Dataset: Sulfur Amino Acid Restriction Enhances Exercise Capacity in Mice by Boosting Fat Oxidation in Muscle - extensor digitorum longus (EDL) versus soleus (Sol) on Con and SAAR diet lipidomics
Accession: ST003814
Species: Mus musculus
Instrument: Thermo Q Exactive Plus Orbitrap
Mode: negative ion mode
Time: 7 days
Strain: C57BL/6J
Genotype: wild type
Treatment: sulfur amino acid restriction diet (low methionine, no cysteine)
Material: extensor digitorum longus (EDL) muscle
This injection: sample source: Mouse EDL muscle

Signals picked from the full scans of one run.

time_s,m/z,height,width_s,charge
1144,794.761,3.1e5,11,1
1144,741.692,1.5e5,35,-
1144,396.146,1.4e5,67,-
1145,675.703,4.6e5,40,-
1145,916.573,1.5e5,11,-
1145,464.287,1.5e5,93,-
1145,696.633,1.4e5,56,-
1145,779.750,1.3e5,49,-
1147,453.205,2.8e5,72,-
1147,501.206,2.5e5,39,1
1148,885.676,5.6e5,13,1
1148,909.675,3.7e5,11,1
1148,689.719,3.0e5,26,1
1148,758.964,1.3e5,14,-
1148,705.678,1.2e5,10,-
1150,835.660,3.5e5,10,1
1150,777.616,1.3e5,78,-
1152,535.546,8.5e5,26,1
1152,703.734,5.6e5,35,1
1154,804.366,4.2e5,19,1
1154,717.750,3.9e5,40,1
1154,909.505,3.8e5,14,1
1154,989.756,1.5e5,13,1
1154,737.739,1.4e5,29,1
1154,561.562,1.2e5,7,-
1154,749.617,1.2e5,61,-
1155,911.690,9.3e5,13,1
1155,751.755,2.3e5,24,1
1155,808.778,1.4e5,24,-
1156,935.690,4.5e5,11,1
1156,765.770,2.8e5,31,1
1158,806.364,2.7e5,19,1
1158,757.708,2.2e5,8,-
1158,767.549,1.9e5,8,1
1159,718.575,7.1e5,93,-
1161,681.512,4.8e5,17,1
1161,969.995,2.4e5,11,1
1161,626.548,2.2e5,56,1
1161,783.731,2.1e5,15,1
1161,702.619,1.3e5,121,-
1161,840.535,1.2e5,24,-
1162,563.578,5.5e5,29,1
1163,961.706,4.4e5,8,1
1163,988.724,1.4e5,17,-
1163,939.849,1.4e5,52,-
1165,991.770,2.0e5,13,1
1166,561.360,2.2e5,28,1
1166,989.802,1.9e5,15,1
1166,822.795,1.4e5,15,-
1169,940.725,6.5e5,13,-
1169,937.751,2.7e5,11,1
1169,837.675,2.2e5,10,1
1169,942.730,1.7e5,14,-
1169,985.706,1.3e5,7,1
1170,699.620,7.6e5,86,-
1172,731.765,2.0e5,29,-
1175,577.593,8.6e5,29,1
1175,937.706,8.1e5,13,1
1175,887.735,1.9e5,7,1
1175,311.151,1.4e5,135,-
1176,759.796,3.3e5,43,1
1176,793.801,1.5e5,29,1
1176,961.750,1.5e5,10,1
1176,571.497,1.3e5,77,-
1177,934.565,1.1e6,11,1
1177,733.628,5.5e5,10,1
1177,745.780,4.1e5,39,1
1177,937.536,2.1e5,10,1
1177,732.768,1.2e5,36,-
1177,599.527,1.2e5,102,-
1179,963.721,4.3e5,10,1
1179,990.739,1.2e5,10,-
1179,253.145,1.2e5,81,-
1180,913.751,4.9e5,10,1
1180,807.817,1.6e5,78,-
1180,671.587,1.3e5,82,-
1180,987.765,1.2e5,8,-
1186,834.395,1.2e5,18,-
1187,939.766,7.4e5,11,1
1187,832.397,1.8e5,22,-
1189,942.741,6.8e5,14,1
1189,591.609,3.6e5,26,1
1190,914.709,2.9e5,8,-
1190,808.821,1.2e5,29,-
1190,225.113,1.2e5,93,-
1193,939.722,1.0e6,10,1
1193,299.223,1.3e5,81,-
1193,341.270,1.2e5,123,-
1194,865.706,7.9e5,8,1
1194,963.766,2.7e5,10,1
1194,341.233,1.2e5,86,-
1196,966.740,3.4e5,13,1
1196,575.376,3.2e5,31,1
1196,889.751,2.1e5,8,1
1196,773.812,1.8e5,32,1
1196,989.780,1.5e5,8,1
1197,215.129,3.8e5,81,-
1197,965.736,3.3e5,11,-
1197,229.145,3.2e5,82,-
1197,341.109,2.6e5,46,-
